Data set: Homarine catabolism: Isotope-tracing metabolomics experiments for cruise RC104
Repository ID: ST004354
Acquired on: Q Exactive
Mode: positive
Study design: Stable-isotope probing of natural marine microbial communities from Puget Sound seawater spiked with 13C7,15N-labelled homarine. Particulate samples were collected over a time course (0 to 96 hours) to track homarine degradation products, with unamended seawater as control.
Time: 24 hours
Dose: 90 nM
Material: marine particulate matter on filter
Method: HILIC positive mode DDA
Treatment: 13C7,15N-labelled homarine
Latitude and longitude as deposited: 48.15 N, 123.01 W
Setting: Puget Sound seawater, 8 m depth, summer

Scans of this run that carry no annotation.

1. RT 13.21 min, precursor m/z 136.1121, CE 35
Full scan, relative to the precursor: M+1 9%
peaks <- data.frame(masses = c(121.0890, 136.1122),
  heights = c(2, 100))

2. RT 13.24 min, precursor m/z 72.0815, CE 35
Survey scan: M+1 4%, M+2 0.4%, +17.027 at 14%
peaks <- data.frame(masses = c(53.0393, 55.0550, 56.0502, 57.0581, 72.0815),
  heights = c(1, 26, 1, 10, 100))

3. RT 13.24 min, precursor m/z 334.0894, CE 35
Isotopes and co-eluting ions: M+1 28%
peaks <- data.frame(masses = c(59.0062, 67.1010, 67.9830, 69.8780, 72.9774, 127.9703, 128.9538, 217.8985, 222.9120, 246.0122, 246.7372, 252.2600, 253.7725, 286.0426, 288.0577, 304.0530, 306.0683, 309.0172, 311.0735, 329.0847),
  heights = c(3, 5, 3, 4, 4, 3, 9, 21, 4, 5, 3, 4, 3, 12, 100, 11, 87, 4, 22, 14))

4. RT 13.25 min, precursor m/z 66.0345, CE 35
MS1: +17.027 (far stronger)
peaks <- data.frame(masses = c(55.3253, 56.5586, 62.0239, 66.0346),
  heights = c(3, 3, 3, 100))

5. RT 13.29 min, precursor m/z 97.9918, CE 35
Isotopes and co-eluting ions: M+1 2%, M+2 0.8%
peaks <- data.frame(masses = c(56.9656),
  heights = c(100))

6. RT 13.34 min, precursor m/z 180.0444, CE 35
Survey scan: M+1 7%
peaks <- data.frame(masses = c(51.9928, 56.9656, 91.9682, 97.9918, 100.8820, 116.0022, 134.0126, 139.0182, 141.8622, 152.0232, 157.0289, 174.9850),
  heights = c(3, 100, 3, 28, 3, 79, 91, 7, 3, 19, 10, 6))

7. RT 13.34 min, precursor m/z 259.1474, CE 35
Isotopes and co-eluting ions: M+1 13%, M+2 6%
peaks <- data.frame(masses = c(58.9799, 67.0284, 67.0475, 69.9862, 72.9937, 73.0071, 95.9124, 96.9811, 212.9763, 213.1233, 218.8675, 231.1741, 235.9926),
  heights = c(21, 21, 20, 27, 23, 19, 23, 25, 29, 22, 100, 27, 46))

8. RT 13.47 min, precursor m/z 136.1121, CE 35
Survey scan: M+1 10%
peaks <- data.frame(masses = c(121.0890, 136.1122),
  heights = c(2, 100))

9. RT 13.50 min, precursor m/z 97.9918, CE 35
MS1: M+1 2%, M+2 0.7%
peaks <- data.frame(masses = c(56.9656),
  heights = c(100))

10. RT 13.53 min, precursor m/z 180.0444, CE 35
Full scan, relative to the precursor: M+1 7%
peaks <- data.frame(masses = c(52.9858, 56.9656, 70.1043, 97.9918, 116.0022, 134.0126, 139.0181, 152.0232, 157.0287, 174.9919, 176.9404),
  heights = c(3, 100, 3, 31, 71, 94, 4, 17, 10, 5, 3))

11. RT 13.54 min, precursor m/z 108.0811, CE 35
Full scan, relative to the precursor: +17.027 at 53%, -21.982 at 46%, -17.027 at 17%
peaks <- data.frame(masses = c(73.0958, 85.9265, 96.1147, 105.8811, 108.0813),
  heights = c(1, 2, 1, 2, 100))

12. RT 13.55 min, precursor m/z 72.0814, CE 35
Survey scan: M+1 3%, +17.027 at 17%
peaks <- data.frame(masses = c(53.0394, 55.0550, 56.0503, 57.0581, 72.0815),
  heights = c(1, 25, 1, 9, 100))

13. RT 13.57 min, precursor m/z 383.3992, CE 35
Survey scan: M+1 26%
peaks <- data.frame(masses = c(73.0872, 79.8993, 193.1343, 226.9162, 315.9182),
  heights = c(63, 72, 88, 100, 80))

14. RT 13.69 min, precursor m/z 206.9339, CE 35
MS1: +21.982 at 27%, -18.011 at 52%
peaks <- data.frame(masses = c(53.9654, 54.0543, 57.0790, 65.9011, 96.8913, 109.0287, 128.9536, 131.0804, 136.9745, 178.8612, 191.0825, 198.9713, 206.9342),
  heights = c(17, 17, 19, 18, 17, 43, 100, 18, 17, 18, 20, 21, 52))

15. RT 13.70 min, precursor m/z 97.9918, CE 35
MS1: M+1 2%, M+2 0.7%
peaks <- data.frame(masses = c(56.9656),
  heights = c(100))

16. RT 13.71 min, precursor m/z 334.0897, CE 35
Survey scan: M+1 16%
peaks <- data.frame(masses = c(52.0794, 69.9879, 82.1000, 110.9958, 128.9538, 195.2359, 197.8518, 226.9048, 234.9949, 264.0213, 270.0480, 286.0426, 288.0576, 304.0524, 305.1640, 306.0682, 310.9006, 311.0740, 329.0847),
  heights = c(3, 3, 3, 4, 10, 4, 4, 4, 5, 4, 8, 12, 100, 6, 4, 92, 6, 15, 13))

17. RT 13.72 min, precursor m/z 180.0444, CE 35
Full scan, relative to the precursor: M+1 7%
peaks <- data.frame(masses = c(56.9656, 74.9760, 85.1219, 93.1308, 97.9919, 116.0022, 134.0127, 134.9434, 139.0180, 152.0231, 157.0286, 174.9848),
  heights = c(97, 4, 3, 3, 33, 76, 100, 3, 7, 21, 11, 10))

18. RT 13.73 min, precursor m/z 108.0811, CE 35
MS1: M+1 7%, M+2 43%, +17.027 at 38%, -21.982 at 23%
peaks <- data.frame(masses = c(72.8982, 72.9634, 72.9770, 72.9852, 108.0812),
  heights = c(2, 1, 2, 2, 100))

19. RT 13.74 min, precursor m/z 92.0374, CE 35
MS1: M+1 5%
peaks <- data.frame(masses = c(52.0190, 65.0268, 74.0608),
  heights = c(100, 24, 12))

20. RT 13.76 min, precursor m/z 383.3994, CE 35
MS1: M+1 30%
peaks <- data.frame(masses = c(69.9031, 69.9942, 73.0948, 95.9292, 159.1080, 193.1340, 275.9226, 379.1704),
  heights = c(60, 60, 68, 61, 64, 100, 77, 75))

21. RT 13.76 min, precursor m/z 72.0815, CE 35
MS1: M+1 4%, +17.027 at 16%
peaks <- data.frame(masses = c(53.0394, 55.0551, 56.0503, 57.0581, 72.0815),
  heights = c(1, 25, 1, 10, 100))

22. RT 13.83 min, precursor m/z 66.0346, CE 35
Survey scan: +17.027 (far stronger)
peaks <- data.frame(masses = c(53.0840, 54.4020, 62.8297, 66.0346),
  heights = c(3, 3, 3, 100))

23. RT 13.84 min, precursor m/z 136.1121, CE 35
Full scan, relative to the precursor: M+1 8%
peaks <- data.frame(masses = c(121.0889, 136.1121),
  heights = c(2, 100))

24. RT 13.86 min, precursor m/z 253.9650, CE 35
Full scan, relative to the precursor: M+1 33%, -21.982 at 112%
peaks <- data.frame(masses = c(76.0393, 127.0096, 128.9537, 170.9181, 202.9895, 212.9384, 226.9025, 230.9490, 253.9646),
  heights = c(6, 6, 20, 7, 7, 85, 8, 100, 17))

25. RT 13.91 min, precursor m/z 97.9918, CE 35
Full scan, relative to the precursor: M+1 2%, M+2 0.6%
peaks <- data.frame(masses = c(56.9656),
  heights = c(100))

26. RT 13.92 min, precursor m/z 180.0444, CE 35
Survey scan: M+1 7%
peaks <- data.frame(masses = c(56.9656, 62.9599, 63.0015, 97.9918, 116.0022, 134.0126, 136.0964, 139.0182, 152.0232, 156.9812, 157.0286, 174.9850, 175.0397),
  heights = c(88, 3, 3, 28, 72, 100, 3, 8, 21, 4, 10, 11, 5))

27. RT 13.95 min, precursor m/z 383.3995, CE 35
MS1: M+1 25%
peaks <- data.frame(masses = c(51.9045, 61.9922, 69.9702, 70.0823, 72.9731, 87.0021, 107.8511, 128.9538, 193.1337, 195.1931, 213.2351, 219.9802, 219.9923, 298.1877, 334.3174),
  heights = c(34, 37, 52, 34, 49, 44, 40, 43, 68, 40, 47, 75, 100, 45, 41))

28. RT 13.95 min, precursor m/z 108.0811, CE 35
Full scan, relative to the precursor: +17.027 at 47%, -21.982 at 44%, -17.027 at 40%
peaks <- data.frame(masses = c(51.0690, 56.0326, 59.0737, 79.8742, 79.9173, 97.8631, 108.0812),
  heights = c(2, 1, 2, 2, 2, 2, 100))

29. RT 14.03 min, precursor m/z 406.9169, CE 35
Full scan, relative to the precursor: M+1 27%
peaks <- data.frame(masses = c(52.9922, 56.0241, 214.1413, 214.1535, 228.9161, 246.9265, 264.7210, 272.9057, 295.8890, 316.8972, 328.1335, 393.2864),
  heights = c(7, 6, 15, 100, 14, 12, 8, 8, 8, 9, 7, 8))

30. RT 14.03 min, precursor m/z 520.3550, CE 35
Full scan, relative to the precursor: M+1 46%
peaks <- data.frame(masses = c(54.9214, 93.9882, 97.9464, 196.2225, 226.9433, 226.9610, 251.0468, 264.1539, 289.7562, 307.1099, 363.1709, 368.4260, 389.7624, 419.2363, 424.8130),
  heights = c(67, 56, 53, 50, 59, 100, 70, 59, 67, 91, 74, 62, 60, 80, 76))

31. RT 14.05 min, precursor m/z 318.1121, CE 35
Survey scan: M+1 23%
peaks <- data.frame(masses = c(66.9468, 75.9878, 101.0083, 128.9540, 164.2105, 217.1673, 219.0164, 248.0439, 254.0334, 270.0645, 272.0435, 272.0800, 272.3066, 280.0933, 286.0602, 288.0750, 290.0906, 292.8639, 292.9233, 295.0959, 313.1063, 318.1122),
  heights = c(8, 7, 8, 7, 7, 48, 8, 39, 29, 19, 12, 13, 9, 8, 9, 16, 82, 17, 12, 64, 100, 12))

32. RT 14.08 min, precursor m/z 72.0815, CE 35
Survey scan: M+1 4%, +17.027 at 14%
peaks <- data.frame(masses = c(53.0394, 55.0550, 56.0503, 57.0581, 72.0815),
  heights = c(1, 25, 1, 9, 100))

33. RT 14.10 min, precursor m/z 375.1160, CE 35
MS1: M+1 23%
peaks <- data.frame(masses = c(84.0815, 128.0457, 128.9537, 151.0252, 278.9160, 282.7648, 286.8391, 288.0569, 306.0680, 311.0746, 344.8291, 348.8625),
  heights = c(10, 20, 100, 10, 12, 10, 10, 63, 31, 13, 10, 25))

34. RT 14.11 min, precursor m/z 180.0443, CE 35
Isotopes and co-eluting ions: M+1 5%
peaks <- data.frame(masses = c(56.9656, 62.9825, 87.9775, 89.9381, 97.9918, 116.0022, 132.8524, 134.0126, 139.0179, 152.0231, 157.0285, 174.9849),
  heights = c(77, 6, 5, 3, 23, 68, 3, 100, 7, 23, 9, 10))

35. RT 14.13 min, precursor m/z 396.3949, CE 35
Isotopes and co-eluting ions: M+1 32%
peaks <- data.frame(masses = c(59.0612, 63.9850, 99.1116, 128.9538, 186.7961, 262.7428, 280.9029, 292.8712, 302.8833, 328.8634, 370.8216, 372.0315, 388.8314),
  heights = c(73, 32, 33, 100, 37, 52, 43, 37, 56, 36, 49, 32, 42))

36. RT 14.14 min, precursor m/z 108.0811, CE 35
peaks <- data.frame(masses = c(66.8899, 93.9084, 108.0812),
  heights = c(2, 2, 100))

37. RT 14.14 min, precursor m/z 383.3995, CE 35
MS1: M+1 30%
peaks <- data.frame(masses = c(128.9536, 193.1340, 220.7543, 221.2415, 288.7415),
  heights = c(61, 100, 38, 36, 40))

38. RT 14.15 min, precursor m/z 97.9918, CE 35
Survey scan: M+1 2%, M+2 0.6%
peaks <- data.frame(masses = c(56.9656),
  heights = c(100))

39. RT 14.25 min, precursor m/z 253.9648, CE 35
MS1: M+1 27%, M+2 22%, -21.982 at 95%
peaks <- data.frame(masses = c(68.0279, 94.0681, 97.0415, 128.9537, 142.1475, 166.0712, 212.9384, 219.9255, 226.9228, 230.9492, 253.9649),
  heights = c(7, 7, 8, 20, 7, 7, 100, 8, 8, 84, 14))

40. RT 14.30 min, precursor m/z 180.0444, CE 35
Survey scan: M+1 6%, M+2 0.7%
peaks <- data.frame(masses = c(50.0658, 55.9260, 56.9656, 62.9825, 87.9776, 97.9919, 116.0022, 134.0126, 139.0183, 152.0231, 152.1071, 157.0285, 174.9848),
  heights = c(2, 3, 100, 5, 4, 31, 69, 97, 7, 29, 3, 16, 8))

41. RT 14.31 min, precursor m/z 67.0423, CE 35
peaks <- data.frame(masses = c(54.6607, 67.0422),
  heights = c(81, 100))

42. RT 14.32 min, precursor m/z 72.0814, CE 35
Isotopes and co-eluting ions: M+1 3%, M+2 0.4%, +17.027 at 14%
peaks <- data.frame(masses = c(53.0394, 55.0550, 56.0503, 57.0581, 72.0815),
  heights = c(1, 26, 1, 9, 100))

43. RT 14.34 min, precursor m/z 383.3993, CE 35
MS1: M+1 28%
peaks <- data.frame(masses = c(64.0816, 73.9064, 76.9143, 80.0815, 90.0377, 108.8484, 111.8665, 142.8760, 142.8830, 164.1006, 168.0560, 193.1331, 193.7950, 214.8194, 221.7668),
  heights = c(96, 89, 85, 77, 81, 95, 82, 96, 88, 87, 81, 100, 86, 86, 82))

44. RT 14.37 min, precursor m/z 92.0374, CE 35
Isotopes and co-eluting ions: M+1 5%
peaks <- data.frame(masses = c(52.0190, 57.8280, 58.1621, 60.5032, 64.6354, 65.0268, 70.8360, 72.2219, 76.1905, 78.4073, 79.8833),
  heights = c(100, 7, 7, 8, 7, 17, 8, 8, 7, 8, 7))

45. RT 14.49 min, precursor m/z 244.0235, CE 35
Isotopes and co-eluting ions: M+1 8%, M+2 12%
peaks <- data.frame(masses = c(82.0145, 100.0248, 101.9420, 118.0352, 179.9812, 192.8303, 197.9919, 198.1127, 202.9971, 221.0078, 226.1071, 226.1805, 226.9113, 244.0230),
  heights = c(4, 34, 2, 24, 37, 3, 100, 2, 17, 25, 4, 5, 3, 4))

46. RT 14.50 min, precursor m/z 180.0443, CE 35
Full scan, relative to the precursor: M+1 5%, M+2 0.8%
peaks <- data.frame(masses = c(56.9656, 69.8876, 69.9046, 70.0665, 74.9759, 83.8760, 97.9918, 100.0248, 100.8760, 116.0022, 118.0354, 134.0126, 139.0176, 152.0232, 157.0284, 174.9390, 174.9847),
  heights = c(65, 3, 3, 3, 3, 3, 21, 9, 3, 62, 3, 100, 5, 25, 13, 3, 6))

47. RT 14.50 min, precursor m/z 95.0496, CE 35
peaks <- data.frame(masses = c(53.0394, 54.0347, 67.0550, 71.0297, 72.0286, 77.9925, 95.0497),
  heights = c(4, 6, 7, 3, 10, 5, 100))

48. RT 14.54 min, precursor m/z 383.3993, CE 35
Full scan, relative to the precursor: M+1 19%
peaks <- data.frame(masses = c(164.9215, 193.1337, 216.8064, 216.8197, 283.9391, 380.3525),
  heights = c(28, 24, 100, 81, 28, 28))

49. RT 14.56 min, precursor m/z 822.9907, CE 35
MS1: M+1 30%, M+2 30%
peaks <- data.frame(masses = c(64.9318, 109.0195, 133.0279, 218.9442, 218.9572, 230.9952, 248.0217, 249.3154, 326.8538, 345.9893, 363.0155, 380.1782, 460.9814, 478.0087, 593.0029, 707.9965),
  heights = c(2, 2, 98, 7, 5, 28, 100, 2, 2, 8, 51, 2, 3, 9, 8, 3))

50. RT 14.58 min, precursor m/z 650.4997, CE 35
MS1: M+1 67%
peaks <- data.frame(masses = c(51.9517, 79.1088, 90.9016, 92.8804, 133.0279, 158.1868, 173.0470, 173.7872, 219.0287, 230.9953, 245.2632, 248.0216, 272.1206, 363.0157, 380.0650, 478.0091, 560.0712, 632.1983),
  heights = c(6, 6, 6, 7, 100, 6, 6, 7, 31, 25, 6, 79, 6, 28, 10, 26, 7, 8))

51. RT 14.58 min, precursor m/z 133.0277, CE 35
peaks <- data.frame(masses = c(73.5560, 73.7105, 76.9259, 81.1485, 87.9080, 105.9548, 107.8200, 125.6371),
  heights = c(94, 98, 100, 84, 79, 88, 99, 87))
